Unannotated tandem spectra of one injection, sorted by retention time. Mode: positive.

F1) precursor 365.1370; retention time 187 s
Masse 365.1343 Int. 100 / Masse 344.0542 Int. 2 / Masse 327.2394 Int. 4 / Masse 252.1312 Int. 2 / Masse 252.0775 Int. 2 / Masse 245.0956 Int. 2 / Masse 243.1001 Int. 4 / Masse 223.0950 Int. 3 / Masse 211.0687 Int. 2 / Masse 190.0876 Int. 2 / Masse 187.1497 Int. 2 / Masse 184.1402 Int. 2 / Masse 179.0685 Int. 2 / Masse 177.0867 Int. 3 / Masse 176.0801 Int. 2 / Masse 174.0467 Int. 2 / Masse 149.0197 Int. 2 / Masse 129.0207 Int. 2

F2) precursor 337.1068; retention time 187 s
Masse 337.1031 Int. 100 / Masse 335.1803 Int. 31 / Masse 335.1487 Int. 10 / Masse 322.2408 Int. 4 / Masse 309.0837 Int. 4 / Masse 303.1406 Int. 4 / Masse 300.2006 Int. 4 / Masse 283.1647 Int. 5 / Masse 281.0426 Int. 6 / Masse 277.1111 Int. 4 / Masse 269.0913 Int. 4 / Masse 265.0981 Int. 4 / Masse 260.0339 Int. 4 / Masse 245.1499 Int. 4 / Masse 227.1249 Int. 5 / Masse 223.0683 Int. 4 / Masse 221.0833 Int. 6 / Masse 114.0895 Int. 12

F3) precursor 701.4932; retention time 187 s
Masse 701.4940 Int. 100 / Masse 646.6202 Int. 8 / Masse 643.3232 Int. 9 / Masse 565.3357 Int. 10 / Masse 560.6185 Int. 9 / Masse 398.8928 Int. 9 / Masse 389.1139 Int. 8 / Masse 384.1687 Int. 8 / Masse 365.1425 Int. 8 / Masse 349.1584 Int. 9 / Masse 319.1469 Int. 8 / Masse 307.0528 Int. 8 / Masse 247.0618 Int. 8 / Masse 221.1217 Int. 8 / Masse 181.0471 Int. 11 / Masse 137.0596 Int. 8 / Masse 105.0315 Int. 9 / Masse 95.0864 Int. 9

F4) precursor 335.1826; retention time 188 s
Masse 335.1814 Int. 100 / Masse 319.2216 Int. 13 / Masse 301.1997 Int. 13 / Masse 301.1609 Int. 39 / Masse 283.1485 Int. 39 / Masse 274.1636 Int. 15 / Masse 227.1220 Int. 13 / Masse 208.0812 Int. 14 / Masse 161.1324 Int. 15 / Masse 159.1189 Int. 14 / Masse 155.1068 Int. 12 / Masse 150.0632 Int. 48 / Masse 149.0594 Int. 41 / Masse 145.0852 Int. 15 / Masse 128.0808 Int. 17 / Masse 116.9616 Int. 13 / Masse 107.0475 Int. 28 / Masse 105.0317 Int. 17

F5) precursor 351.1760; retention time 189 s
Masse 351.1768 Int. 100 / Masse 349.1947 Int. 13 / Masse 349.1596 Int. 34 / Masse 334.2076 Int. 11 / Masse 317.1328 Int. 12 / Masse 313.1819 Int. 13 / Masse 267.2064 Int. 10 / Masse 267.0894 Int. 17 / Masse 237.1569 Int. 11 / Masse 227.1190 Int. 10 / Masse 223.1409 Int. 10 / Masse 208.0583 Int. 10 / Masse 193.0596 Int. 9 / Masse 185.1236 Int. 10 / Masse 181.0508 Int. 10 / Masse 151.1069 Int. 9 / Masse 145.0612 Int. 9 / Masse 99.0093 Int. 10

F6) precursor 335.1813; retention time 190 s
Masse 335.1808 Int. 100 / Masse 301.1628 Int. 9 / Masse 300.1627 Int. 9 / Masse 267.0666 Int. 8 / Masse 258.1585 Int. 10 / Masse 243.0191 Int. 9 / Masse 210.1252 Int. 9 / Masse 207.1158 Int. 8 / Masse 186.0416 Int. 8 / Masse 167.0653 Int. 11 / Masse 159.0010 Int. 8 / Masse 157.0167 Int. 8 / Masse 152.0664 Int. 8 / Masse 150.0634 Int. 20 / Masse 149.0584 Int. 10 / Masse 143.0354 Int. 8 / Masse 106.0378 Int. 11 / Masse 105.0328 Int. 9

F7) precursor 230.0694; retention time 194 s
Masse 230.0685 Int. 26 / Masse 221.0450 Int. 2 / Masse 215.0206 Int. 5 / Masse 213.0999 Int. 3 / Masse 212.1000 Int. 13 / Masse 211.0940 Int. 43 / Masse 210.9908 Int. 2 / Masse 209.0647 Int. 2 / Masse 197.0096 Int. 8 / Masse 196.0768 Int. 3 / Masse 185.0830 Int. 3 / Masse 150.0631 Int. 16 / Masse 149.0587 Int. 100 / Masse 147.9828 Int. 2 / Masse 123.0474 Int. 2 / Masse 107.0393 Int. 2 / Masse 106.0356 Int. 4 / Masse 105.0323 Int. 28

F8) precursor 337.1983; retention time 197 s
Masse 337.1972 Int. 100 / Masse 335.2206 Int. 29 / Masse 335.1812 Int. 83 / Masse 335.1501 Int. 30 / Masse 317.1964 Int. 14 / Masse 313.0531 Int. 18 / Masse 286.1896 Int. 14 / Masse 219.1130 Int. 15 / Masse 217.0754 Int. 16 / Masse 209.1120 Int. 14 / Masse 201.1283 Int. 14 / Masse 195.1258 Int. 16 / Masse 195.0972 Int. 20 / Masse 193.0651 Int. 14 / Masse 169.0162 Int. 16 / Masse 167.0984 Int. 15 / Masse 139.0757 Int. 15 / Masse 137.0573 Int. 14

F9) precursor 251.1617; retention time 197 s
Masse 251.1612 Int. 100 / Masse 249.1479 Int. 20 / Masse 232.1108 Int. 4 / Masse 229.0797 Int. 6 / Masse 211.0918 Int. 6 / Masse 199.0585 Int. 4 / Masse 193.1231 Int. 4 / Masse 191.1252 Int. 4 / Masse 184.0916 Int. 4 / Masse 180.0623 Int. 5 / Masse 177.0973 Int. 5 / Masse 175.1448 Int. 5 / Masse 169.0964 Int. 4 / Masse 160.0582 Int. 5 / Masse 144.0668 Int. 4 / Masse 137.1365 Int. 5 / Masse 107.0557 Int. 4 / Masse 100.9674 Int. 5

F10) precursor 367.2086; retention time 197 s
Masse 367.2080 Int. 38 / Masse 365.2320 Int. 5 / Masse 365.1929 Int. 9 / Masse 365.1349 Int. 100 / Masse 364.8863 Int. 3 / Masse 349.1980 Int. 3 / Masse 317.1787 Int. 3 / Masse 309.1640 Int. 10 / Masse 293.1310 Int. 4 / Masse 274.1461 Int. 3 / Masse 268.1594 Int. 2 / Masse 252.1259 Int. 3 / Masse 251.1236 Int. 11 / Masse 243.1002 Int. 4 / Masse 229.1820 Int. 2 / Masse 205.1321 Int. 2 / Masse 196.1241 Int. 2 / Masse 181.0801 Int. 2

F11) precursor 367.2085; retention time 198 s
Masse 367.2061 Int. 67 / Masse 365.2284 Int. 10 / Masse 365.1899 Int. 15 / Masse 365.1345 Int. 100 / Masse 365.0950 Int. 3 / Masse 349.1967 Int. 5 / Masse 309.1653 Int. 16 / Masse 293.1330 Int. 8 / Masse 291.1554 Int. 3 / Masse 265.1373 Int. 4 / Masse 255.1329 Int. 3 / Masse 252.1250 Int. 4 / Masse 251.1225 Int. 31 / Masse 244.1299 Int. 3 / Masse 243.0957 Int. 6 / Masse 214.0950 Int. 3 / Masse 193.1176 Int. 3 / Masse 167.0679 Int. 6

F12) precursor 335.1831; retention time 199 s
Masse 335.1823 Int. 100 / Masse 333.1627 Int. 12 / Masse 333.1280 Int. 6 / Masse 330.0464 Int. 6 / Masse 279.1152 Int. 7 / Masse 275.1158 Int. 6 / Masse 237.0283 Int. 7 / Masse 221.0755 Int. 11 / Masse 207.1445 Int. 6 / Masse 188.0701 Int. 7 / Masse 179.0659 Int. 6 / Masse 159.0361 Int. 6 / Masse 153.0683 Int. 6 / Masse 150.0620 Int. 15 / Masse 149.0569 Int. 9 / Masse 131.0862 Int. 8 / Masse 119.0847 Int. 5 / Masse 113.1318 Int. 6

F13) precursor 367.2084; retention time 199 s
Masse 367.2067 Int. 53 / Masse 365.1896 Int. 18 / Masse 365.1358 Int. 100 / Masse 349.1894 Int. 4 / Masse 337.1563 Int. 3 / Masse 331.1848 Int. 4 / Masse 309.1670 Int. 13 / Masse 293.1438 Int. 5 / Masse 291.1566 Int. 5 / Masse 265.1402 Int. 4 / Masse 251.1239 Int. 16 / Masse 243.1028 Int. 4 / Masse 223.1359 Int. 4 / Masse 191.1005 Int. 3 / Masse 191.0428 Int. 3 / Masse 177.0905 Int. 4 / Masse 167.0650 Int. 3 / Masse 127.0725 Int. 5

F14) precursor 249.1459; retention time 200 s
Masse 249.1449 Int. 100 / Masse 238.9913 Int. 7 / Masse 233.1579 Int. 7 / Masse 223.0950 Int. 6 / Masse 223.0594 Int. 6 / Masse 212.1185 Int. 6 / Masse 205.0871 Int. 6 / Masse 204.1736 Int. 6 / Masse 198.0667 Int. 6 / Masse 195.0397 Int. 6 / Masse 176.0767 Int. 7 / Masse 173.0443 Int. 6 / Masse 171.0773 Int. 6 / Masse 159.0612 Int. 6 / Masse 152.0615 Int. 6 / Masse 145.0636 Int. 6 / Masse 133.1026 Int. 6 / Masse 105.0655 Int. 7

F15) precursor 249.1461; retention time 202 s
Masse 249.1449 Int. 100 / Masse 247.1313 Int. 7 / Masse 243.1028 Int. 3 / Masse 233.1144 Int. 5 / Masse 232.0846 Int. 5 / Masse 209.0668 Int. 4 / Masse 201.0920 Int. 4 / Masse 176.0828 Int. 4 / Masse 173.0467 Int. 6 / Masse 165.0921 Int. 8 / Masse 151.0702 Int. 5 / Masse 147.0790 Int. 4 / Masse 147.0434 Int. 3 / Masse 139.0750 Int. 5 / Masse 133.1006 Int. 3 / Masse 131.9709 Int. 4 / Masse 109.1039 Int. 3 / Masse 109.0638 Int. 4

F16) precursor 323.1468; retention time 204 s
Masse 323.1439 Int. 100 / Masse 321.1635 Int. 20 / Masse 321.1120 Int. 19 / Masse 307.2009 Int. 6 / Masse 301.0797 Int. 6 / Masse 265.2503 Int. 6 / Masse 239.1268 Int. 6 / Masse 227.1819 Int. 6 / Masse 223.0892 Int. 7 / Masse 219.0895 Int. 6 / Masse 205.1321 Int. 6 / Masse 197.0663 Int. 6 / Masse 191.1033 Int. 7 / Masse 153.0930 Int. 8 / Masse 151.0727 Int. 7 / Masse 138.0624 Int. 7 / Masse 109.0645 Int. 12 / Masse 101.0534 Int. 6

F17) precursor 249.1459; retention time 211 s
Masse 249.1443 Int. 100 / Masse 247.1328 Int. 7 / Masse 230.1462 Int. 5 / Masse 226.9303 Int. 4 / Masse 219.0983 Int. 4 / Masse 218.1077 Int. 4 / Masse 212.9649 Int. 5 / Masse 167.0661 Int. 4 / Masse 160.9700 Int. 4 / Masse 137.0550 Int. 4 / Masse 137.0271 Int. 4 / Masse 129.0727 Int. 4 / Masse 127.0031 Int. 4 / Masse 124.9835 Int. 4 / Masse 123.0544 Int. 4 / Masse 121.0965 Int. 4 / Masse 119.0847 Int. 4 / Masse 103.0517 Int. 4

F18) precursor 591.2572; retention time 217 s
Masse 579.3478 Int. 10 / Masse 550.1003 Int. 10 / Masse 525.8099 Int. 10 / Masse 477.3224 Int. 9 / Masse 439.2594 Int. 10 / Masse 376.2104 Int. 9 / Masse 366.1407 Int. 26 / Masse 365.1917 Int. 12 / Masse 365.1324 Int. 100 / Masse 305.1642 Int. 10 / Masse 292.1330 Int. 10 / Masse 290.1654 Int. 9 / Masse 267.1382 Int. 9 / Masse 250.1495 Int. 10 / Masse 249.0565 Int. 10 / Masse 207.0615 Int. 9 / Masse 121.0847 Int. 9 / Masse 119.0847 Int. 11

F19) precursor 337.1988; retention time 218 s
Masse 337.1958 Int. 100 / Masse 335.1849 Int. 55 / Masse 299.1646 Int. 21 / Masse 293.1736 Int. 20 / Masse 274.1503 Int. 14 / Masse 252.1375 Int. 15 / Masse 243.1771 Int. 18 / Masse 237.1385 Int. 14 / Masse 231.1818 Int. 14 / Masse 229.1608 Int. 14 / Masse 227.0919 Int. 14 / Masse 218.0695 Int. 14 / Masse 200.0892 Int. 18 / Masse 149.0949 Int. 14 / Masse 145.0612 Int. 13 / Masse 141.1135 Int. 16 / Masse 141.0686 Int. 13 / Masse 105.0704 Int. 17

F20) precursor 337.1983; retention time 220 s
Masse 337.1953 Int. 100 / Masse 335.2135 Int. 12 / Masse 335.1807 Int. 22 / Masse 319.1519 Int. 9 / Masse 316.1174 Int. 6 / Masse 300.1455 Int. 7 / Masse 294.1106 Int. 6 / Masse 277.1442 Int. 6 / Masse 235.0978 Int. 7 / Masse 215.0706 Int. 7 / Masse 165.0874 Int. 8 / Masse 164.0977 Int. 6 / Masse 157.0516 Int. 5 / Masse 151.0751 Int. 9 / Masse 151.0067 Int. 6 / Masse 147.0820 Int. 6 / Masse 143.1081 Int. 5 / Masse 137.0620 Int. 6

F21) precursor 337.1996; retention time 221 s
Masse 337.1971 Int. 100 / Masse 335.1818 Int. 70 / Masse 335.0786 Int. 15 / Masse 317.1858 Int. 13 / Masse 317.0619 Int. 13 / Masse 303.1579 Int. 13 / Masse 285.1412 Int. 12 / Masse 251.1226 Int. 12 / Masse 235.1374 Int. 12 / Masse 230.1160 Int. 15 / Masse 203.1465 Int. 13 / Masse 193.0844 Int. 15 / Masse 186.0877 Int. 12 / Masse 173.1378 Int. 13 / Masse 165.0618 Int. 13 / Masse 137.0598 Int. 13 / Masse 131.9823 Int. 13 / Masse 130.0639 Int. 14

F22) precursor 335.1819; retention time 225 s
Masse 335.1816 Int. 100 / Masse 298.1547 Int. 5 / Masse 296.0814 Int. 7 / Masse 280.2002 Int. 5 / Masse 277.1609 Int. 5 / Masse 257.0802 Int. 5 / Masse 248.1005 Int. 5 / Masse 237.1111 Int. 5 / Masse 227.0652 Int. 5 / Masse 217.0901 Int. 5 / Masse 201.1538 Int. 5 / Masse 184.0728 Int. 5 / Masse 161.1316 Int. 5 / Masse 157.1065 Int. 5 / Masse 150.0618 Int. 8 / Masse 149.0578 Int. 9 / Masse 145.0374 Int. 5 / Masse 105.0330 Int. 5

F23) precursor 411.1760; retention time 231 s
Masse 409.2552 Int. 14 / Masse 409.2169 Int. 9 / Masse 391.2440 Int. 5 / Masse 377.2326 Int. 5 / Masse 352.0918 Int. 4 / Masse 351.1433 Int. 8 / Masse 317.1609 Int. 4 / Masse 235.0930 Int. 5 / Masse 231.1243 Int. 4 / Masse 223.1484 Int. 7 / Masse 223.0919 Int. 4 / Masse 219.0893 Int. 5 / Masse 218.0842 Int. 10 / Masse 217.0812 Int. 100 / Masse 203.1253 Int. 5 / Masse 199.1116 Int. 7 / Masse 185.1137 Int. 4 / Masse 119.0434 Int. 5

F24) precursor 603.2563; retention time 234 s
Masse 601.3140 Int. 4 / Masse 575.1724 Int. 4 / Masse 438.7091 Int. 4 / Masse 433.9251 Int. 5 / Masse 422.8520 Int. 4 / Masse 367.1381 Int. 4 / Masse 366.1365 Int. 24 / Masse 365.1344 Int. 100 / Masse 363.1848 Int. 4 / Masse 341.0808 Int. 4 / Masse 327.6882 Int. 4 / Masse 262.1095 Int. 7 / Masse 261.1095 Int. 17 / Masse 246.1624 Int. 4 / Masse 235.0732 Int. 5 / Masse 223.0919 Int. 4 / Masse 153.0928 Int. 4 / Masse 114.0513 Int. 5

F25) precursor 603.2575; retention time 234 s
Masse 457.1323 Int. 7 / Masse 455.2781 Int. 8 / Masse 393.2267 Int. 11 / Masse 366.1346 Int. 11 / Masse 365.1348 Int. 100 / Masse 324.0884 Int. 9 / Masse 311.1247 Int. 8 / Masse 306.1371 Int. 7 / Masse 261.1069 Int. 26 / Masse 243.1005 Int. 7 / Masse 227.1350 Int. 8 / Masse 215.1346 Int. 8 / Masse 207.1195 Int. 8 / Masse 177.1131 Int. 8 / Masse 171.0616 Int. 8 / Masse 162.0994 Int. 8 / Masse 133.0694 Int. 8 / Masse 128.0694 Int. 11

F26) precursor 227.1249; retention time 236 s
Masse 227.1236 Int. 100 / Masse 225.1079 Int. 10 / Masse 216.0776 Int. 5 / Masse 208.0976 Int. 4 / Masse 207.0900 Int. 4 / Masse 183.1379 Int. 7 / Masse 171.0799 Int. 5 / Masse 163.0475 Int. 4 / Masse 155.1005 Int. 5 / Masse 149.1264 Int. 6 / Masse 149.0612 Int. 17 / Masse 145.9293 Int. 6 / Masse 137.0945 Int. 5 / Masse 120.0826 Int. 6 / Masse 119.0825 Int. 5 / Masse 109.1022 Int. 7 / Masse 109.0624 Int. 6 / Masse 105.0322 Int. 12

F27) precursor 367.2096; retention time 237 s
Masse 367.2046 Int. 16 / Masse 365.2303 Int. 4 / Masse 365.1857 Int. 13 / Masse 365.1342 Int. 100 / Masse 349.2363 Int. 3 / Masse 349.1732 Int. 3 / Masse 331.2284 Int. 3 / Masse 291.1923 Int. 3 / Masse 282.0843 Int. 3 / Masse 267.1543 Int. 4 / Masse 261.1860 Int. 3 / Masse 259.0505 Int. 3 / Masse 257.1660 Int. 3 / Masse 223.1425 Int. 3 / Masse 195.0924 Int. 3 / Masse 190.1150 Int. 2 / Masse 109.0582 Int. 2 / Masse 107.0886 Int. 2

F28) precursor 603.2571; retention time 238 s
Masse 601.7009 Int. 3 / Masse 599.5327 Int. 4 / Masse 553.3197 Int. 2 / Masse 528.1600 Int. 2 / Masse 493.1445 Int. 2 / Masse 367.1978 Int. 4 / Masse 367.1331 Int. 4 / Masse 366.1371 Int. 16 / Masse 365.1347 Int. 100 / Masse 354.1391 Int. 3 / Masse 339.9839 Int. 3 / Masse 339.1633 Int. 2 / Masse 321.1460 Int. 2 / Masse 261.1093 Int. 20 / Masse 213.0344 Int. 2 / Masse 113.0620 Int. 2 / Masse 105.0341 Int. 3 / Masse 81.0324 Int. 2

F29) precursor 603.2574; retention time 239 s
Masse 563.3142 Int. 3 / Masse 433.1784 Int. 3 / Masse 369.1253 Int. 4 / Masse 368.1350 Int. 3 / Masse 367.2305 Int. 3 / Masse 367.1456 Int. 6 / Masse 366.1947 Int. 6 / Masse 366.1370 Int. 25 / Masse 365.1886 Int. 4 / Masse 365.1344 Int. 100 / Masse 363.1761 Int. 4 / Masse 327.1199 Int. 3 / Masse 307.1329 Int. 3 / Masse 296.1701 Int. 3 / Masse 262.1134 Int. 5 / Masse 261.1082 Int. 22 / Masse 256.1404 Int. 3 / Masse 222.0776 Int. 3

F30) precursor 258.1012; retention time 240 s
Masse 258.0999 Int. 21 / Masse 256.1531 Int. 2 / Masse 241.1342 Int. 4 / Masse 240.1318 Int. 20 / Masse 239.1599 Int. 3 / Masse 239.1257 Int. 50 / Masse 235.0947 Int. 3 / Masse 225.1516 Int. 3 / Masse 223.1294 Int. 3 / Masse 199.1341 Int. 3 / Masse 167.0627 Int. 2 / Masse 164.0782 Int. 14 / Masse 163.0741 Int. 100 / Masse 153.0043 Int. 2 / Masse 126.0414 Int. 2 / Masse 107.0845 Int. 2 / Masse 106.0375 Int. 2 / Masse 105.0319 Int. 50

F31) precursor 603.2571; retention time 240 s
Masse 589.3123 Int. 4 / Masse 367.1399 Int. 7 / Masse 366.2216 Int. 4 / Masse 366.1384 Int. 27 / Masse 365.1929 Int. 4 / Masse 365.1335 Int. 100 / Masse 325.2025 Int. 4 / Masse 295.1957 Int. 4 / Masse 271.0549 Int. 3 / Masse 261.1071 Int. 31 / Masse 239.1695 Int. 3 / Masse 183.1149 Int. 4 / Masse 167.0708 Int. 4 / Masse 142.0787 Int. 4 / Masse 132.0873 Int. 4 / Masse 117.0712 Int. 5 / Masse 110.1051 Int. 4 / Masse 99.0448 Int. 4

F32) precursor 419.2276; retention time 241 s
Masse 417.2129 Int. 28 / Masse 402.2640 Int. 20 / Masse 402.2214 Int. 46 / Masse 401.2147 Int. 98 / Masse 399.1881 Int. 16 / Masse 384.2121 Int. 25 / Masse 383.2021 Int. 40 / Masse 261.1098 Int. 29 / Masse 259.1563 Int. 14 / Masse 245.1354 Int. 100 / Masse 232.1218 Int. 16 / Masse 231.1197 Int. 74 / Masse 227.1253 Int. 64 / Masse 213.1106 Int. 43 / Masse 193.0844 Int. 16 / Masse 191.0695 Int. 16 / Masse 189.1068 Int. 20 / Masse 171.0999 Int. 17

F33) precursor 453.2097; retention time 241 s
Masse 453.2059 Int. 68 / Masse 451.2643 Int. 100 / Masse 451.1867 Int. 12 / Masse 437.2905 Int. 12 / Masse 433.2091 Int. 14 / Masse 419.2784 Int. 17 / Masse 407.1746 Int. 13 / Masse 393.2308 Int. 13 / Masse 390.3620 Int. 12 / Masse 373.0739 Int. 14 / Masse 363.2209 Int. 15 / Masse 339.2732 Int. 12 / Masse 261.1081 Int. 22 / Masse 225.1069 Int. 12 / Masse 221.1394 Int. 13 / Masse 201.0549 Int. 12 / Masse 195.0147 Int. 12 / Masse 193.1212 Int. 16

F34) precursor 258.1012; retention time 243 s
Masse 258.1001 Int. 56 / Masse 241.1336 Int. 1 / Masse 240.1301 Int. 13 / Masse 239.1265 Int. 87 / Masse 215.0237 Int. 2 / Masse 206.0870 Int. 2 / Masse 197.0819 Int. 5 / Masse 197.0116 Int. 3 / Masse 179.0002 Int. 2 / Masse 165.0782 Int. 1 / Masse 164.0775 Int. 9 / Masse 163.0745 Int. 100 / Masse 160.9896 Int. 3 / Masse 123.0417 Int. 2 / Masse 118.0936 Int. 2 / Masse 117.0894 Int. 14 / Masse 106.0347 Int. 1 / Masse 105.0326 Int. 13

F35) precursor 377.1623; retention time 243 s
Masse 375.1697 Int. 2 / Masse 313.0945 Int. 4 / Masse 296.0830 Int. 2 / Masse 295.0843 Int. 11 / Masse 277.0753 Int. 6 / Masse 260.0936 Int. 3 / Masse 259.1031 Int. 6 / Masse 258.1001 Int. 100 / Masse 215.0212 Int. 3 / Masse 209.0660 Int. 1 / Masse 197.0802 Int. 3 / Masse 197.0100 Int. 8 / Masse 191.0590 Int. 1 / Masse 179.0007 Int. 6 / Masse 160.9878 Int. 3 / Masse 145.0661 Int. 2 / Masse 141.1143 Int. 2 / Masse 105.0324 Int. 4

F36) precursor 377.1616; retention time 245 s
Masse 375.2109 Int. 12 / Masse 375.1799 Int. 9 / Masse 333.1933 Int. 15 / Masse 323.2015 Int. 9 / Masse 315.2731 Int. 8 / Masse 297.0843 Int. 8 / Masse 283.1171 Int. 8 / Masse 268.0845 Int. 8 / Masse 261.1154 Int. 8 / Masse 258.0999 Int. 100 / Masse 243.1802 Int. 9 / Masse 222.1606 Int. 8 / Masse 211.1322 Int. 9 / Masse 197.0108 Int. 16 / Masse 195.1173 Int. 12 / Masse 168.1102 Int. 8 / Masse 151.1117 Int. 9 / Masse 105.0331 Int. 13

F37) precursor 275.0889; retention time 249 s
Masse 275.0876 Int. 100 / Masse 257.1150 Int. 7 / Masse 255.0871 Int. 7 / Masse 253.1504 Int. 11 / Masse 244.0646 Int. 7 / Masse 239.1050 Int. 7 / Masse 226.8643 Int. 7 / Masse 222.1072 Int. 8 / Masse 205.0637 Int. 11 / Masse 191.1032 Int. 7 / Masse 177.0496 Int. 7 / Masse 165.1231 Int. 7 / Masse 163.1110 Int. 7 / Masse 156.1087 Int. 7 / Masse 149.0560 Int. 7 / Masse 142.9973 Int. 8 / Masse 127.0456 Int. 7 / Masse 107.0836 Int. 13

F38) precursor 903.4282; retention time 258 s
Masse 903.4181 Int. 28 / Masse 816.2832 Int. 10 / Masse 472.1912 Int. 34 / Masse 471.1890 Int. 100 / Masse 452.7660 Int. 10 / Masse 415.1508 Int. 10 / Masse 319.1070 Int. 26 / Masse 301.0939 Int. 20 / Masse 283.0855 Int. 34 / Masse 263.0771 Int. 28 / Masse 246.0739 Int. 13 / Masse 245.0694 Int. 31 / Masse 227.0524 Int. 18 / Masse 219.1350 Int. 12 / Masse 213.1156 Int. 11 / Masse 209.0500 Int. 15 / Masse 123.0784 Int. 10 / Masse 106.0746 Int. 10

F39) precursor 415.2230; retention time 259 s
Masse 398.2577 Int. 25 / Masse 398.2135 Int. 37 / Masse 397.2196 Int. 56 / Masse 377.2174 Int. 32 / Masse 361.2255 Int. 35 / Masse 310.1157 Int. 27 / Masse 261.1512 Int. 25 / Masse 261.1090 Int. 40 / Masse 241.1397 Int. 26 / Masse 227.1240 Int. 100 / Masse 209.1161 Int. 25 / Masse 189.1105 Int. 31 / Masse 185.1208 Int. 24 / Masse 178.0964 Int. 26 / Masse 171.1040 Int. 42 / Masse 125.0937 Int. 54 / Masse 106.0317 Int. 25 / Masse 105.0676 Int. 24

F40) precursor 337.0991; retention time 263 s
Masse 337.1030 Int. 100 / Masse 335.1768 Int. 3 / Masse 321.1789 Int. 3 / Masse 316.6584 Int. 3 / Masse 295.0455 Int. 3 / Masse 278.1645 Int. 3 / Masse 263.2013 Int. 3 / Masse 247.1326 Int. 3 / Masse 239.2587 Int. 3 / Masse 229.1609 Int. 3 / Masse 211.0427 Int. 3 / Masse 207.1730 Int. 3 / Masse 181.0801 Int. 2 / Masse 153.1249 Int. 2 / Masse 137.0969 Int. 3 / Masse 131.0520 Int. 3 / Masse 129.0907 Int. 2 / Masse 127.0366 Int. 3

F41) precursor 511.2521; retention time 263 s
Masse 511.2502 Int. 100 / Masse 509.2663 Int. 14 / Masse 509.2071 Int. 12 / Masse 495.3251 Int. 15 / Masse 493.2782 Int. 8 / Masse 435.1959 Int. 8 / Masse 355.1554 Int. 9 / Masse 327.1379 Int. 8 / Masse 260.0948 Int. 7 / Masse 203.1351 Int. 7 / Masse 194.0386 Int. 7 / Masse 181.0988 Int. 7 / Masse 179.1031 Int. 8 / Masse 165.0873 Int. 8 / Masse 163.0760 Int. 7 / Masse 117.0691 Int. 7 / Masse 99.0429 Int. 9 / Masse 92.0556 Int. 7

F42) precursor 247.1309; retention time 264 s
Masse 247.1279 Int. 100 / Masse 211.1322 Int. 7 / Masse 208.0496 Int. 8 / Masse 195.1369 Int. 7 / Masse 179.0925 Int. 7 / Masse 173.0998 Int. 6 / Masse 171.0513 Int. 7 / Masse 169.1170 Int. 6 / Masse 152.1166 Int. 8 / Masse 135.0768 Int. 8 / Masse 129.0885 Int. 6 / Masse 125.0990 Int. 7 / Masse 117.0679 Int. 7 / Masse 113.0958 Int. 6 / Masse 109.0935 Int. 6 / Masse 97.0271 Int. 8 / Masse 96.0504 Int. 7 / Masse 91.0531 Int. 7

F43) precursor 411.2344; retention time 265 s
Masse 411.2300 Int. 100 / Masse 409.2490 Int. 18 / Masse 409.2158 Int. 11 / Masse 409.1829 Int. 11 / Masse 409.1427 Int. 9 / Masse 393.3018 Int. 9 / Masse 359.2759 Int. 10 / Masse 275.1948 Int. 10 / Masse 273.1670 Int. 10 / Masse 240.1550 Int. 13 / Masse 207.1358 Int. 9 / Masse 195.0952 Int. 9 / Masse 193.1156 Int. 9 / Masse 155.1068 Int. 9 / Masse 129.0726 Int. 10 / Masse 123.0461 Int. 9 / Masse 121.0671 Int. 16 / Masse 99.0448 Int. 18

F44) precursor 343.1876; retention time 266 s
Masse 343.1873 Int. 4 / Masse 325.1918 Int. 4 / Masse 309.2053 Int. 4 / Masse 293.2054 Int. 10 / Masse 279.1944 Int. 4 / Masse 243.0994 Int. 6 / Masse 199.0728 Int. 4 / Masse 189.1130 Int. 4 / Masse 179.1046 Int. 4 / Masse 175.1474 Int. 4 / Masse 164.0789 Int. 10 / Masse 163.0743 Int. 100 / Masse 155.1054 Int. 4 / Masse 153.1249 Int. 4 / Masse 143.0102 Int. 8 / Masse 141.0875 Int. 4 / Masse 139.0710 Int. 4 / Masse 105.0319 Int. 14

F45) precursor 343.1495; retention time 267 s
Masse 341.1948 Int. 7 / Masse 332.6665 Int. 5 / Masse 315.0860 Int. 6 / Masse 309.2077 Int. 6 / Masse 293.2060 Int. 7 / Masse 291.1969 Int. 11 / Masse 262.1026 Int. 5 / Masse 208.1098 Int. 6 / Masse 206.1213 Int. 5 / Masse 193.1231 Int. 5 / Masse 192.0939 Int. 5 / Masse 177.0840 Int. 5 / Masse 173.0985 Int. 5 / Masse 171.1007 Int. 5 / Masse 167.0678 Int. 5 / Masse 164.0764 Int. 11 / Masse 163.0741 Int. 100 / Masse 105.0320 Int. 33

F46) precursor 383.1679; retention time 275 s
Masse 383.1664 Int. 100 / Masse 381.1914 Int. 26 / Masse 365.1977 Int. 10 / Masse 341.2242 Int. 11 / Masse 324.1470 Int. 12 / Masse 323.1489 Int. 35 / Masse 294.2264 Int. 11 / Masse 262.1154 Int. 10 / Masse 255.1614 Int. 9 / Masse 233.1114 Int. 9 / Masse 196.0210 Int. 13 / Masse 185.1208 Int. 11 / Masse 163.0678 Int. 10 / Masse 141.0025 Int. 9 / Masse 137.0992 Int. 9 / Masse 135.1150 Int. 11 / Masse 111.1150 Int. 9 / Masse 91.0531 Int. 11

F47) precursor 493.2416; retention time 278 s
Masse 493.2387 Int. 70 / Masse 491.2626 Int. 8 / Masse 475.3062 Int. 9 / Masse 474.2866 Int. 12 / Masse 473.2712 Int. 38 / Masse 419.1278 Int. 9 / Masse 403.2169 Int. 14 / Masse 402.2199 Int. 16 / Masse 401.2165 Int. 74 / Masse 344.2201 Int. 9 / Masse 274.1711 Int. 22 / Masse 273.1685 Int. 100 / Masse 201.1119 Int. 31 / Masse 183.1009 Int. 10 / Masse 171.1033 Int. 8 / Masse 129.0530 Int. 11 / Masse 111.0454 Int. 15 / Masse 101.0590 Int. 11

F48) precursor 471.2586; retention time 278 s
Masse 469.2168 Int. 32 / Masse 468.3086 Int. 32 / Masse 455.2611 Int. 34 / Masse 453.2491 Int. 37 / Masse 435.2657 Int. 66 / Masse 402.2196 Int. 31 / Masse 401.2138 Int. 100 / Masse 371.2482 Int. 39 / Masse 317.1751 Int. 31 / Masse 283.1525 Int. 45 / Masse 255.1578 Int. 32 / Masse 245.1377 Int. 81 / Masse 228.1537 Int. 30 / Masse 227.1260 Int. 65 / Masse 201.1106 Int. 54 / Masse 183.1029 Int. 36 / Masse 111.0415 Int. 41 / Masse 101.0563 Int. 39

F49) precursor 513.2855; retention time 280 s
Masse 511.2578 Int. 64 / Masse 483.7896 Int. 51 / Masse 481.2784 Int. 68 / Masse 461.2869 Int. 53 / Masse 447.2159 Int. 51 / Masse 397.2050 Int. 77 / Masse 397.1592 Int. 83 / Masse 343.1254 Int. 53 / Masse 303.1978 Int. 49 / Masse 301.1795 Int. 57 / Masse 261.1090 Int. 100 / Masse 245.0968 Int. 47 / Masse 233.0718 Int. 53 / Masse 221.1127 Int. 47 / Masse 197.1276 Int. 53 / Masse 183.1002 Int. 75 / Masse 117.0690 Int. 51 / Masse 105.0696 Int. 62

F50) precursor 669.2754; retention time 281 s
Masse 669.2736 Int. 100 / Masse 667.3463 Int. 10 / Masse 667.2877 Int. 11 / Masse 666.4001 Int. 22 / Masse 615.3557 Int. 14 / Masse 609.2640 Int. 12 / Masse 497.8665 Int. 13 / Masse 454.1758 Int. 11 / Masse 390.1890 Int. 11 / Masse 381.1078 Int. 10 / Masse 369.1624 Int. 15 / Masse 353.1923 Int. 18 / Masse 304.2026 Int. 10 / Masse 233.1477 Int. 10 / Masse 178.0642 Int. 10 / Masse 169.0976 Int. 17 / Masse 139.0779 Int. 10 / Masse 123.0774 Int. 15

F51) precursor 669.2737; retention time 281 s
Masse 669.2695 Int. 100 / Masse 667.3678 Int. 16 / Masse 440.9233 Int. 12 / Masse 427.1598 Int. 11 / Masse 413.2144 Int. 11 / Masse 366.0302 Int. 10 / Masse 354.1242 Int. 14 / Masse 353.2306 Int. 14 / Masse 346.2074 Int. 11 / Masse 342.2201 Int. 13 / Masse 255.0966 Int. 10 / Masse 243.0469 Int. 10 / Masse 227.0560 Int. 11 / Masse 199.1341 Int. 10 / Masse 149.0997 Int. 11 / Masse 141.1111 Int. 11 / Masse 98.0678 Int. 11 / Masse 96.0894 Int. 11

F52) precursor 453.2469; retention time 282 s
Masse 453.2434 Int. 100 / Masse 451.2633 Int. 20 / Masse 451.2317 Int. 15 / Masse 435.3243 Int. 6 / Masse 417.2522 Int. 6 / Masse 409.2191 Int. 5 / Masse 399.2250 Int. 6 / Masse 363.2208 Int. 6 / Masse 300.1281 Int. 6 / Masse 261.1025 Int. 8 / Masse 235.0459 Int. 5 / Masse 227.1240 Int. 11 / Masse 209.1133 Int. 8 / Masse 201.1479 Int. 5 / Masse 149.0973 Int. 6 / Masse 125.0918 Int. 5 / Masse 117.0690 Int. 6 / Masse 105.0696 Int. 5

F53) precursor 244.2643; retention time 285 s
Masse 244.2615 Int. 100 / Masse 222.0746 Int. 7 / Masse 210.0704 Int. 12 / Masse 209.1551 Int. 6 / Masse 205.0602 Int. 7 / Masse 201.0703 Int. 6 / Masse 197.0523 Int. 6 / Masse 189.0939 Int. 6 / Masse 189.0474 Int. 6 / Masse 184.0214 Int. 7 / Masse 183.1298 Int. 6 / Masse 179.0419 Int. 6 / Masse 165.0668 Int. 6 / Masse 159.0378 Int. 7 / Masse 157.1039 Int. 6 / Masse 155.0721 Int. 6 / Masse 123.0814 Int. 6 / Masse 107.0857 Int. 7

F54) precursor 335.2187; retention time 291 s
Masse 335.2146 Int. 100 / Masse 320.2252 Int. 21 / Masse 317.2863 Int. 21 / Masse 316.2820 Int. 31 / Masse 308.1477 Int. 21 / Masse 301.0959 Int. 21 / Masse 281.1764 Int. 21 / Masse 264.1214 Int. 21 / Masse 251.2323 Int. 21 / Masse 225.0801 Int. 23 / Masse 224.1058 Int. 20 / Masse 209.1407 Int. 26 / Masse 197.1556 Int. 26 / Masse 150.0642 Int. 23 / Masse 149.0599 Int. 63 / Masse 120.0804 Int. 23 / Masse 119.0847 Int. 20 / Masse 105.0668 Int. 23

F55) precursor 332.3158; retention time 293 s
Masse 332.3132 Int. 56 / Masse 330.2342 Int. 8 / Masse 315.2115 Int. 12 / Masse 313.1234 Int. 7 / Masse 280.2375 Int. 10 / Masse 279.2323 Int. 7 / Masse 254.2191 Int. 7 / Masse 249.0501 Int. 6 / Masse 151.0677 Int. 7 / Masse 150.0606 Int. 11 / Masse 149.0586 Int. 100 / Masse 131.0885 Int. 6 / Masse 127.0747 Int. 8 / Masse 108.0702 Int. 7 / Masse 107.0865 Int. 6 / Masse 106.0378 Int. 8 / Masse 105.0332 Int. 40 / Masse 93.0732 Int. 7

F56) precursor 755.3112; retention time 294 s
Masse 755.3071 Int. 100 / Masse 752.4254 Int. 9 / Masse 537.3286 Int. 7 / Masse 435.1131 Int. 7 / Masse 409.0744 Int. 7 / Masse 396.1840 Int. 9 / Masse 365.2015 Int. 10 / Masse 365.1257 Int. 10 / Masse 345.1910 Int. 7 / Masse 207.1187 Int. 10 / Masse 203.1096 Int. 7 / Masse 178.0776 Int. 8 / Masse 168.0922 Int. 13 / Masse 167.0823 Int. 6 / Masse 165.0704 Int. 6 / Masse 135.0456 Int. 8 / Masse 125.0612 Int. 7 / Masse 121.0650 Int. 7

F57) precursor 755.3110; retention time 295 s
Masse 755.3073 Int. 100 / Masse 753.4186 Int. 7 / Masse 752.4572 Int. 7 / Masse 523.3054 Int. 7 / Masse 515.2244 Int. 9 / Masse 455.2029 Int. 7 / Masse 307.1562 Int. 7 / Masse 261.1200 Int. 7 / Masse 214.1241 Int. 10 / Masse 205.1207 Int. 7 / Masse 195.1084 Int. 16 / Masse 177.0920 Int. 10 / Masse 167.0771 Int. 9 / Masse 143.0818 Int. 7 / Masse 135.0815 Int. 10 / Masse 133.0672 Int. 7 / Masse 117.0677 Int. 9 / Masse 96.0524 Int. 7

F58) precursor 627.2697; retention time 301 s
Masse 627.2677 Int. 100 / Masse 625.3596 Int. 29 / Masse 625.3135 Int. 21 / Masse 577.3633 Int. 10 / Masse 490.7502 Int. 11 / Masse 439.1662 Int. 9 / Masse 249.0663 Int. 12 / Masse 245.0684 Int. 53 / Masse 231.0566 Int. 22 / Masse 228.0592 Int. 11 / Masse 227.1294 Int. 15 / Masse 227.0569 Int. 36 / Masse 213.0409 Int. 10 / Masse 186.1365 Int. 9 / Masse 183.1083 Int. 10 / Masse 174.0966 Int. 11 / Masse 169.1300 Int. 9 / Masse 107.0495 Int. 9

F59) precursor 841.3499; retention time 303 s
Masse 841.3445 Int. 100 / Masse 839.4924 Int. 10 / Masse 723.4412 Int. 9 / Masse 482.2238 Int. 11 / Masse 421.1904 Int. 10 / Masse 369.2169 Int. 10 / Masse 339.1889 Int. 10 / Masse 318.0290 Int. 9 / Masse 286.2736 Int. 10 / Masse 279.1717 Int. 18 / Masse 255.1169 Int. 10 / Masse 236.1536 Int. 10 / Masse 221.1284 Int. 19 / Masse 199.1061 Int. 10 / Masse 155.0845 Int. 9 / Masse 131.0884 Int. 9 / Masse 107.0844 Int. 17 / Masse 105.0676 Int. 11

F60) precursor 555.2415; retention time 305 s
Masse 555.2390 Int. 100 / Masse 553.3319 Int. 13 / Masse 553.2917 Int. 17 / Masse 539.3426 Int. 9 / Masse 537.3485 Int. 8 / Masse 455.2696 Int. 10 / Masse 369.2230 Int. 9 / Masse 365.2165 Int. 7 / Masse 245.1355 Int. 11 / Masse 241.1475 Int. 8 / Masse 227.1743 Int. 7 / Masse 227.1218 Int. 10 / Masse 226.1610 Int. 8 / Masse 209.1148 Int. 9 / Masse 206.1298 Int. 8 / Masse 119.0840 Int. 15 / Masse 117.0701 Int. 12 / Masse 105.0655 Int. 10

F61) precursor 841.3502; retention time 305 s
Masse 841.3431 Int. 100 / Masse 838.3629 Int. 9 / Masse 656.0422 Int. 9 / Masse 601.2607 Int. 10 / Masse 549.1257 Int. 10 / Masse 536.8215 Int. 8 / Masse 481.2121 Int. 13 / Masse 458.2822 Int. 8 / Masse 451.2443 Int. 8 / Masse 392.0370 Int. 8 / Masse 237.1598 Int. 11 / Masse 221.1290 Int. 11 / Masse 220.1303 Int. 8 / Masse 214.1006 Int. 8 / Masse 211.1350 Int. 8 / Masse 199.1144 Int. 8 / Masse 177.0945 Int. 9 / Masse 143.0805 Int. 9

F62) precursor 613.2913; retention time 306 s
Masse 613.2895 Int. 100 / Masse 611.3290 Int. 17 / Masse 579.3877 Int. 11 / Masse 496.2751 Int. 10 / Masse 462.3172 Int. 9 / Masse 303.1009 Int. 9 / Masse 266.1283 Int. 9 / Masse 263.0774 Int. 12 / Masse 245.1454 Int. 16 / Masse 245.0681 Int. 12 / Masse 229.0735 Int. 15 / Masse 228.0633 Int. 12 / Masse 227.1221 Int. 14 / Masse 227.0574 Int. 12 / Masse 209.0486 Int. 15 / Masse 199.0675 Int. 12 / Masse 159.0861 Int. 10 / Masse 117.0690 Int. 9

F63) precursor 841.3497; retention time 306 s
Masse 841.3438 Int. 100 / Masse 839.4798 Int. 7 / Masse 839.3465 Int. 8 / Masse 837.4097 Int. 7 / Masse 601.2559 Int. 9 / Masse 506.5410 Int. 7 / Masse 434.1694 Int. 7 / Masse 421.1915 Int. 9 / Masse 372.1834 Int. 8 / Masse 311.9212 Int. 8 / Masse 296.1870 Int. 7 / Masse 279.1674 Int. 12 / Masse 277.1606 Int. 10 / Masse 235.1464 Int. 10 / Masse 221.1297 Int. 16 / Masse 219.1364 Int. 8 / Masse 167.0825 Int. 9 / Masse 93.0713 Int. 7

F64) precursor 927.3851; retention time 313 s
Masse 927.3785 Int. 100 / Masse 925.5336 Int. 11 / Masse 925.0232 Int. 16 / Masse 924.0153 Int. 37 / Masse 923.0098 Int. 74 / Masse 808.3732 Int. 12 / Masse 791.9924 Int. 15 / Masse 678.9852 Int. 10 / Masse 432.9609 Int. 12 / Masse 337.2183 Int. 11 / Masse 321.9296 Int. 14 / Masse 305.1880 Int. 11 / Masse 205.1068 Int. 16 / Masse 175.9866 Int. 11 / Masse 171.1173 Int. 11 / Masse 161.0961 Int. 11 / Masse 149.9482 Int. 12 / Masse 142.0740 Int. 11

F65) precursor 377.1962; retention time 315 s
Masse 377.1943 Int. 100 / Masse 359.1741 Int. 8 / Masse 357.2264 Int. 8 / Masse 234.0715 Int. 8 / Masse 226.0796 Int. 8 / Masse 209.1129 Int. 9 / Masse 183.0975 Int. 9 / Masse 177.0895 Int. 68 / Masse 167.0704 Int. 10 / Masse 163.0772 Int. 10 / Masse 151.0066 Int. 8 / Masse 149.0560 Int. 8 / Masse 143.1019 Int. 8 / Masse 143.0425 Int. 8 / Masse 137.0922 Int. 8 / Masse 135.1160 Int. 8 / Masse 122.0843 Int. 9 / Masse 105.0318 Int. 24

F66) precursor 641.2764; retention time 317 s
Masse 641.2747 Int. 100 / Masse 639.3250 Int. 7 / Masse 639.2878 Int. 7 / Masse 638.3297 Int. 8 / Masse 608.3763 Int. 7 / Masse 607.3448 Int. 7 / Masse 415.2336 Int. 6 / Masse 357.1762 Int. 6 / Masse 337.1015 Int. 11 / Masse 251.1262 Int. 7 / Masse 227.1235 Int. 9 / Masse 227.0549 Int. 9 / Masse 199.1459 Int. 7 / Masse 145.0988 Int. 9 / Masse 143.0839 Int. 7 / Masse 125.0935 Int. 9 / Masse 105.0701 Int. 6 / Masse 95.0845 Int. 8

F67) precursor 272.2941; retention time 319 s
Masse 272.2935 Int. 100 / Masse 270.3091 Int. 4 / Masse 237.1817 Int. 11 / Masse 237.1140 Int. 5 / Masse 226.2209 Int. 6 / Masse 224.1266 Int. 4 / Masse 219.1365 Int. 4 / Masse 202.0570 Int. 4 / Masse 189.1650 Int. 4 / Masse 170.1217 Int. 4 / Masse 168.0612 Int. 5 / Masse 139.1132 Int. 6 / Masse 137.0992 Int. 5 / Masse 132.0759 Int. 5 / Masse 125.1057 Int. 4 / Masse 113.0641 Int. 5 / Masse 109.1039 Int. 4 / Masse 95.0864 Int. 4

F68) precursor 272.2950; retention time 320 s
Masse 272.2924 Int. 39 / Masse 270.3147 Int. 100 / Masse 270.1195 Int. 4 / Masse 270.0085 Int. 4 / Masse 247.0367 Int. 3 / Masse 239.0004 Int. 3 / Masse 234.1902 Int. 5 / Masse 211.0657 Int. 3 / Masse 193.1562 Int. 3 / Masse 191.1718 Int. 3 / Masse 184.0700 Int. 4 / Masse 184.0295 Int. 3 / Masse 173.1587 Int. 3 / Masse 165.1588 Int. 3 / Masse 158.9608 Int. 4 / Masse 158.1909 Int. 6 / Masse 156.1708 Int. 3 / Masse 151.1044 Int. 4

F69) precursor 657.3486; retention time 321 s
Masse 471.6962 Int. 7 / Masse 469.2382 Int. 9 / Masse 451.2325 Int. 9 / Masse 436.2100 Int. 7 / Masse 397.2169 Int. 11 / Masse 341.1132 Int. 7 / Masse 340.1125 Int. 20 / Masse 339.1096 Int. 59 / Masse 338.1050 Int. 100 / Masse 337.1028 Int. 49 / Masse 334.0932 Int. 9 / Masse 314.1690 Int. 8 / Masse 309.1989 Int. 7 / Masse 267.2159 Int. 7 / Masse 243.1119 Int. 7 / Masse 228.1236 Int. 7 / Masse 227.1265 Int. 17 / Masse 95.0496 Int. 7

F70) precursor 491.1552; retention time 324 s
Masse 488.2937 Int. 3 / Masse 476.1109 Int. 3 / Masse 475.1041 Int. 16 / Masse 389.0872 Int. 5 / Masse 372.0847 Int. 3 / Masse 371.0787 Int. 7 / Masse 337.1009 Int. 4 / Masse 336.0909 Int. 4 / Masse 335.0974 Int. 14 / Masse 334.0947 Int. 100 / Masse 285.0635 Int. 8 / Masse 269.0586 Int. 3 / Masse 267.0520 Int. 5 / Masse 249.0440 Int. 5 / Masse 197.0132 Int. 5 / Masse 187.0027 Int. 3 / Masse 149.0583 Int. 17 / Masse 105.0327 Int. 20

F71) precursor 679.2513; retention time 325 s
Masse 677.4268 Int. 11 / Masse 677.3936 Int. 11 / Masse 677.2868 Int. 7 / Masse 659.4224 Int. 5 / Masse 533.1796 Int. 5 / Masse 513.3024 Int. 7 / Masse 367.1475 Int. 8 / Masse 366.1364 Int. 35 / Masse 365.1966 Int. 7 / Masse 365.1350 Int. 100 / Masse 338.1047 Int. 17 / Masse 337.1038 Int. 60 / Masse 308.1930 Int. 5 / Masse 298.1785 Int. 5 / Masse 287.0916 Int. 5 / Masse 181.0587 Int. 6 / Masse 177.0549 Int. 5 / Masse 159.1188 Int. 7

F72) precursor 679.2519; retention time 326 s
Masse 677.3963 Int. 4 / Masse 676.4368 Int. 3 / Masse 641.3495 Int. 4 / Masse 391.2326 Int. 4 / Masse 367.2002 Int. 4 / Masse 367.1393 Int. 6 / Masse 366.1365 Int. 22 / Masse 365.1350 Int. 100 / Masse 355.2141 Int. 4 / Masse 338.1080 Int. 17 / Masse 337.1028 Int. 42 / Masse 305.1085 Int. 3 / Masse 252.1281 Int. 3 / Masse 201.1283 Int. 3 / Masse 166.0902 Int. 4 / Masse 135.8891 Int. 3 / Masse 127.0725 Int. 3 / Masse 121.0694 Int. 3

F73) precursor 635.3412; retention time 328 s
Masse 635.3349 Int. 100 / Masse 633.3677 Int. 24 / Masse 619.3262 Int. 13 / Masse 476.7446 Int. 10 / Masse 467.7452 Int. 10 / Masse 366.1381 Int. 14 / Masse 365.1338 Int. 12 / Masse 363.2588 Int. 9 / Masse 359.1553 Int. 9 / Masse 338.1066 Int. 42 / Masse 337.1021 Int. 93 / Masse 320.2238 Int. 15 / Masse 319.2231 Int. 13 / Masse 247.1305 Int. 9 / Masse 203.0728 Int. 9 / Masse 187.1089 Int. 9 / Masse 151.0726 Int. 9 / Masse 149.0980 Int. 9

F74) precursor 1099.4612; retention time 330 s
Masse 1099.4519 Int. 100 / Masse 1095.5109 Int. 13 / Masse 979.4137 Int. 14 / Masse 859.3670 Int. 21 / Masse 800.3480 Int. 23 / Masse 799.3472 Int. 17 / Masse 739.3324 Int. 17 / Masse 680.3147 Int. 12 / Masse 537.2962 Int. 12 / Masse 359.2005 Int. 13 / Masse 357.2192 Int. 19 / Masse 289.1651 Int. 15 / Masse 255.1709 Int. 12 / Masse 239.1404 Int. 17 / Masse 233.1341 Int. 14 / Masse 206.1098 Int. 12 / Masse 167.0850 Int. 17 / Masse 99.0488 Int. 13

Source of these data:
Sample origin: Homo sapiens
Acquired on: maXis
Material: skin swab
Project: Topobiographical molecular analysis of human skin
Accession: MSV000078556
